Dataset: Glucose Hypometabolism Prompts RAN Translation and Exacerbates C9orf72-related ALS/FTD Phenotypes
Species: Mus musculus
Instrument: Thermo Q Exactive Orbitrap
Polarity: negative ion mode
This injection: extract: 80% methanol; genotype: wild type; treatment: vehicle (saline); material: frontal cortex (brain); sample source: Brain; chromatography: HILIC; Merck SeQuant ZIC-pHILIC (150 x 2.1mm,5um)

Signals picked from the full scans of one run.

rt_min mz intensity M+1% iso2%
7.72 119.031 3.0e4 - -
7.72 168.836 2.7e4 - -
7.72 119.001 2.4e4 - -
7.74 170.833 3.9e4 - -
7.74 286.912 2.5e4 - -
7.74 334.027 2.4e4 - -
7.74 172.830 1.9e4 - -
7.76 352.088 1.6e5 13 -
7.76 364.159 6.2e4 - -
7.76 447.159 3.5e4 - -
7.78 256.059 6.5e4 - -
7.78 125.900 4.8e4 - -
7.78 199.038 4.4e4 - -
7.78 283.068 3.1e4 - -
7.78 263.096 3.0e4 - -
7.78 263.125 2.9e4 - -
7.78 509.119 2.7e4 - -
7.78 165.040 2.5e4 - -
7.78 258.056 2.4e4 - -
7.78 170.082 2.1e4 - -
7.78 163.025 2.0e4 - -
7.78 377.055 1.8e4 - -
7.78 441.224 1.8e4 - -
7.80 345.114 2.0e5 - -
7.80 407.187 1.4e5 - -
7.80 122.025 1.3e5 - -
7.80 235.953 1.2e5 - -
7.80 264.108 9.0e4 - -
7.80 119.038 7.4e4 - -
7.80 393.101 7.3e4 - -
7.80 283.078 7.0e4 - -
7.80 347.154 5.2e4 - -
7.80 377.106 5.1e4 - -
7.80 130.014 3.6e4 - -
7.80 443.163 3.5e4 - -
7.80 328.045 2.8e4 - -
7.80 127.897 2.6e4 - -
7.80 335.154 2.3e4 - -
7.80 367.096 2.1e4 - -
7.80 249.095 2.0e4 - -
7.82 124.040 2.3e5 - -
7.82 467.208 1.9e5 12 -
7.82 71.025 9.7e4 - -
7.82 395.117 7.5e4 - -
7.82 549.211 7.3e4 - -
7.82 283.028 4.2e4 - -
7.82 114.031 4.1e4 - -
7.82 421.100 3.4e4 - -
7.82 336.899 3.0e4 - -
7.82 144.054 3.0e4 - -
7.82 100.052 2.9e4 - -
7.82 571.193 2.5e4 - -
7.82 573.172 2.3e4 - -
7.84 269.979 2.3e5 - -
7.84 366.963 1.3e5 - -
7.84 220.082 1.0e5 - -
7.84 427.117 1.0e5 - -
7.84 225.060 8.8e4 - -
7.84 348.953 8.3e4 - -
7.84 233.078 6.7e4 - -
7.84 385.025 6.6e4 - -
7.84 407.176 6.3e4 - -
7.84 272.972 5.9e4 - -
7.84 489.190 5.3e4 - -
7.84 367.014 4.8e4 - -
7.84 274.112 3.7e4 - -
7.86 271.975 1.1e5 - -
7.86 217.083 6.8e4 - -
7.86 213.004 5.4e4 - -
7.86 143.046 4.3e4 - -
7.86 365.967 3.7e4 - -
7.88 122.025 1.5e5 - -
7.88 290.983 1.2e5 - -
7.88 128.072 6.8e4 - -
7.88 135.027 6.6e4 - -
7.88 186.113 5.2e4 - -
7.88 290.990 4.3e4 - -
7.88 192.002 3.2e4 - -
7.90 298.989 1.1e5 - -
7.90 146.082 8.3e4 - -
7.90 222.016 8.1e4 - -
7.90 127.004 6.6e4 - -
7.90 185.980 4.0e4 - -
7.92 247.013 1.8e5 - -
7.92 156.998 9.8e4 - -
7.92 177.957 7.4e4 - -
7.94 89.033 2.8e5 - -
7.94 89.018 2.5e5 - -
7.94 289.985 1.9e5 - -
7.94 89.013 1.7e5 - -
7.94 192.998 1.2e5 - -
7.94 133.031 1.0e5 - -
7.94 277.024 9.5e4 - -
7.94 172.031 7.2e4 - -
7.94 217.011 5.9e4 - -
7.96 89.037 2.6e5 - -
7.96 89.140 2.3e5 - -
7.99 263.041 2.9e5 10 -
7.99 186.976 1.8e5 - -
7.99 187.111 1.5e5 - -
